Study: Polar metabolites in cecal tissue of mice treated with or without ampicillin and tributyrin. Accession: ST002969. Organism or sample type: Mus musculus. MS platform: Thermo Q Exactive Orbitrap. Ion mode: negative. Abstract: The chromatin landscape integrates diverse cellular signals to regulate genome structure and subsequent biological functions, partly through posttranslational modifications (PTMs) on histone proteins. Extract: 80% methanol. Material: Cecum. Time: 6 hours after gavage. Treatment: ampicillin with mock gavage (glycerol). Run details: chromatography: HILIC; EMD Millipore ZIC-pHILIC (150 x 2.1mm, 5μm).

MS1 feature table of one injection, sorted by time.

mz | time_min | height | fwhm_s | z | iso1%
496.305 | 2.89 | 2.6e5 | 9 | - | -
645.496 | 2.89 | 2.5e5 | 5 | - | -
552.332 | 2.89 | 2.2e5 | 11 | - | -
451.330 | 2.89 | 2.2e5 | 7 | - | -
697.212 | 2.89 | 2.2e5 | 7 | - | -
474.262 | 2.89 | 2.1e5 | 9 | - | -
457.236 | 2.89 | 2.1e5 | 9 | - | -
664.420 | 2.89 | 2.1e5 | 7 | - | -
548.264 | 2.89 | 2.1e5 | 7 | - | -
594.342 | 2.89 | 1.9e5 | 5 | - | -
458.260 | 2.89 | 1.8e5 | 7 | - | -
456.243 | 2.89 | 1.7e5 | 5 | - | -
490.248 | 2.89 | 1.6e5 | 5 | - | -
459.252 | 2.89 | 1.4e5 | 9 | - | -
567.318 | 2.89 | 1.2e5 | 5 | - | -
698.310 | 2.89 | 1.1e5 | 9 | - | -
606.379 | 2.89 | 1.0e5 | 7 | - | -
149.001 | 2.91 | 5.0e5 | 7 | - | -
253.051 | 2.91 | 1.9e5 | 11 | - | -
241.120 | 2.91 | 9.7e4 | 7 | - | -
184.098 | 2.91 | 5.9e4 | 9 | - | -
114.038 | 2.91 | 5.0e4 | 7 | - | -
546.286 | 2.91 | 2.2e5 | 9 | - | -
494.362 | 2.91 | 1.6e5 | 13 | - | -
563.235 | 2.91 | 1.5e5 | 7 | - | -
116.935 | 2.94 | 8.1e4 | 16 | - | -
131.037 | 2.94 | 7.2e4 | 18 | - | -
99.009 | 2.94 | 5.6e4 | 47 | - | -
170.082 | 2.94 | 5.2e4 | 23 | - | -
519.245 | 2.94 | 2.6e5 | 9 | - | -
555.330 | 2.94 | 2.1e5 | 7 | - | -
565.250 | 2.94 | 9.2e4 | 7 | - | -
668.452 | 2.94 | 8.4e4 | 7 | - | -
134.047 | 2.97 | 5.1e5 | 160 | 1 | 6
101.025 | 2.97 | 2.4e5 | 21 | - | -
114.936 | 2.97 | 1.6e5 | 16 | - | -
606.410 | 2.97 | 9.0e4 | 25 | - | -
856.605 | 2.97 | 8.6e4 | 112 | - | -
857.676 | 2.97 | 6.8e4 | 23 | - | -
674.485 | 2.97 | 6.4e4 | 76 | - | -
